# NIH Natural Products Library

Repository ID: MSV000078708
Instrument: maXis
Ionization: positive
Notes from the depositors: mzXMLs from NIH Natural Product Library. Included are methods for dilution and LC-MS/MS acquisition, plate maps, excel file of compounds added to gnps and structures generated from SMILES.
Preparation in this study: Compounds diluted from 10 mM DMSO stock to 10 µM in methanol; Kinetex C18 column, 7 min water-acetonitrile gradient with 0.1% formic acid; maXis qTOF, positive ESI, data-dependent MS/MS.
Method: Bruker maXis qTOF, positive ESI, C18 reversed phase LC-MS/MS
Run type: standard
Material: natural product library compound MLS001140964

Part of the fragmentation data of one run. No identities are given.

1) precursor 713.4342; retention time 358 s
moz = [713.431, 707.772, 447.294, 428.808, 371.161, 353.189, 347.185, 328.872, 171.057, 133.091];
RelativeIntensity = [100, 39, 38, 40, 75, 42, 43, 39, 48, 41];

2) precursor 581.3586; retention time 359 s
moz = [581.365, 362.318, 331.190, 304.151, 255.037, 243.118, 185.021, 156.076, 142.061, 141.062];
RelativeIntensity = [100, 7, 8, 7, 7, 8, 7, 6, 7, 8];

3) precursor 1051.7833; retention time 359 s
moz = [824.680, 661.769, 540.383, 539.391, 538.399, 537.398, 464.778, 381.259, 301.183, 158.969];
RelativeIntensity = [4, 4, 4, 12, 33, 100, 4, 5, 4, 5];

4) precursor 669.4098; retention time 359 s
moz = [669.414, 433.768, 389.181, 371.149, 294.930, 288.924, 283.269, 263.120, 257.143, 229.127];
RelativeIntensity = [100, 27, 38, 28, 25, 25, 25, 31, 29, 24];

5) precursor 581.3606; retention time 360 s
moz = [581.368, 403.176, 352.938, 331.172, 218.922, 216.095, 214.113, 199.108, 192.892, 127.041];
RelativeIntensity = [100, 10, 12, 10, 13, 11, 9, 13, 11, 11];

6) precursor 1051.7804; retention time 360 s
moz = [783.774, 539.385, 538.391, 538.332, 537.541, 537.395, 537.258, 371.169, 369.237, 258.725];
RelativeIntensity = [6, 14, 31, 7, 6, 100, 7, 6, 6, 6];

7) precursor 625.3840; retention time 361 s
moz = [623.419, 601.091, 537.411, 457.985, 357.165, 357.138, 347.170, 310.996, 211.830, 137.037];
RelativeIntensity = [70, 89, 80, 61, 62, 64, 74, 66, 100, 74];

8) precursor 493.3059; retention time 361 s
moz = [402.277, 365.141, 360.006, 291.029, 262.110, 171.125, 171.068, 154.979, 142.059, 135.001];
RelativeIntensity = [66, 63, 73, 84, 71, 81, 68, 82, 100, 76];

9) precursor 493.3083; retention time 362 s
moz = [493.311, 461.271, 434.286, 381.199, 371.160, 257.066, 171.065, 142.058, 128.040, 112.052];
RelativeIntensity = [100, 7, 9, 12, 7, 8, 15, 7, 8, 7];

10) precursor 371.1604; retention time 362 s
moz = [371.164, 324.326, 285.165, 283.249, 263.934, 240.286, 169.155, 121.103, 120.089, 107.968];
RelativeIntensity = [100, 48, 46, 40, 40, 54, 50, 46, 61, 45];

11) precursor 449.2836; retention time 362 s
moz = [449.284, 423.162, 406.164, 383.153, 370.148, 273.016, 270.997, 189.071, 171.883, 144.994];
RelativeIntensity = [100, 36, 31, 37, 32, 34, 31, 32, 34, 31];

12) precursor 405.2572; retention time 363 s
moz = [402.481, 347.222, 337.899, 333.163, 293.131, 236.143, 187.902, 161.046, 143.858, 133.062];
RelativeIntensity = [48, 73, 73, 69, 85, 81, 67, 100, 54, 83];

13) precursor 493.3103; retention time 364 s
moz = [493.310, 445.233, 441.156, 420.184, 415.331, 371.152, 369.136, 224.171, 138.132, 130.998];
RelativeIntensity = [100, 33, 33, 31, 33, 32, 37, 37, 33, 31];

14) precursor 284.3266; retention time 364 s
moz = [264.613, 178.081, 146.409, 146.374, 101.910];
RelativeIntensity = [11, 61, 100, 11, 61];

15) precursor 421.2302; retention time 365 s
moz = [418.171, 376.293, 357.137, 347.155, 321.155, 305.019, 223.061, 221.041, 149.029, 146.978];
RelativeIntensity = [49, 53, 44, 53, 100, 45, 39, 44, 43, 45];

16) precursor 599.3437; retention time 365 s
moz = [597.356, 517.087, 507.318, 505.345, 480.188, 412.213, 371.143, 261.112, 225.108, 123.117];
RelativeIntensity = [32, 33, 38, 100, 32, 33, 33, 36, 49, 39];

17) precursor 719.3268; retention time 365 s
moz = [661.308, 387.148, 373.167, 373.141, 372.158, 371.169, 351.142, 282.265, 207.115, 128.970];
RelativeIntensity = [59, 64, 72, 64, 53, 100, 70, 64, 74, 52];

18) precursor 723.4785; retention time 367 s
moz = [723.476, 554.017, 372.167, 371.162, 311.129, 291.155, 243.118, 226.946, 135.001, 107.962];
RelativeIntensity = [100, 20, 20, 21, 20, 22, 22, 20, 25, 23];

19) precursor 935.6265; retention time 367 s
moz = [537.394, 422.236, 421.230, 419.349, 419.187, 372.158, 321.226, 285.115, 226.958, 146.990];
RelativeIntensity = [12, 61, 100, 12, 52, 12, 11, 14, 12, 15];

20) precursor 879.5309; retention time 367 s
moz = [773.800, 571.210, 550.168, 539.391, 538.405, 537.393, 405.201, 366.140, 365.140, 129.984];
RelativeIntensity = [18, 15, 15, 22, 16, 41, 15, 18, 100, 15];

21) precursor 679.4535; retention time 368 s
moz = [679.460, 652.627, 563.374, 537.371, 415.819, 388.004, 371.157, 365.138, 357.161, 209.079];
RelativeIntensity = [100, 12, 14, 12, 13, 17, 14, 16, 15, 14];

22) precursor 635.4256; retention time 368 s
moz = [635.434, 564.499, 537.405, 474.340, 400.280, 371.154, 314.827, 149.058, 139.046, 107.965];
RelativeIntensity = [100, 10, 11, 9, 8, 9, 8, 9, 9, 8];

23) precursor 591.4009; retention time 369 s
moz = [591.408, 506.059, 504.033, 485.190, 372.865, 295.884, 216.980, 198.982, 177.041, 142.061];
RelativeIntensity = [100, 6, 7, 8, 6, 7, 6, 9, 9, 8];

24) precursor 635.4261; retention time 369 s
moz = [635.435, 564.139, 537.402, 531.094, 469.140, 411.055, 387.130, 365.146, 357.127, 232.951];
RelativeIntensity = [100, 18, 16, 14, 19, 17, 17, 16, 17, 17];

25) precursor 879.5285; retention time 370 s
moz = [693.244, 537.399, 387.173, 367.139, 366.135, 365.137, 353.174, 300.904, 243.102, 222.913];
RelativeIntensity = [13, 27, 13, 14, 30, 100, 13, 15, 17, 14];

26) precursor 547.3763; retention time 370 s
moz = [547.384, 545.409, 512.828, 489.245, 328.984, 325.876, 165.947, 163.091, 136.923, 133.990];
RelativeIntensity = [100, 11, 7, 8, 11, 8, 7, 7, 8, 8];

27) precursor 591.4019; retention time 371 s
moz = [591.407, 466.092, 459.217, 411.804, 391.331, 364.830, 357.142, 288.908, 280.169, 134.020];
RelativeIntensity = [100, 17, 17, 18, 17, 20, 17, 16, 18, 25];

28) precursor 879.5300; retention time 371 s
moz = [877.512, 722.344, 538.385, 537.421, 537.389, 441.002, 367.214, 365.133, 216.921, 123.945];
RelativeIntensity = [16, 16, 19, 21, 27, 15, 15, 100, 17, 17];

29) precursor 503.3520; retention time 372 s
moz = [503.355, 460.190, 455.200, 371.169, 318.233, 293.998, 217.940, 199.100, 163.078, 122.104];
RelativeIntensity = [100, 14, 13, 21, 12, 16, 12, 13, 13, 12];

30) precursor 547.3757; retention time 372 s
moz = [498.156, 463.334, 436.895, 424.110, 372.165, 331.175, 290.941, 204.110, 202.048, 198.993];
RelativeIntensity = [79, 87, 73, 100, 71, 83, 75, 87, 92, 83];
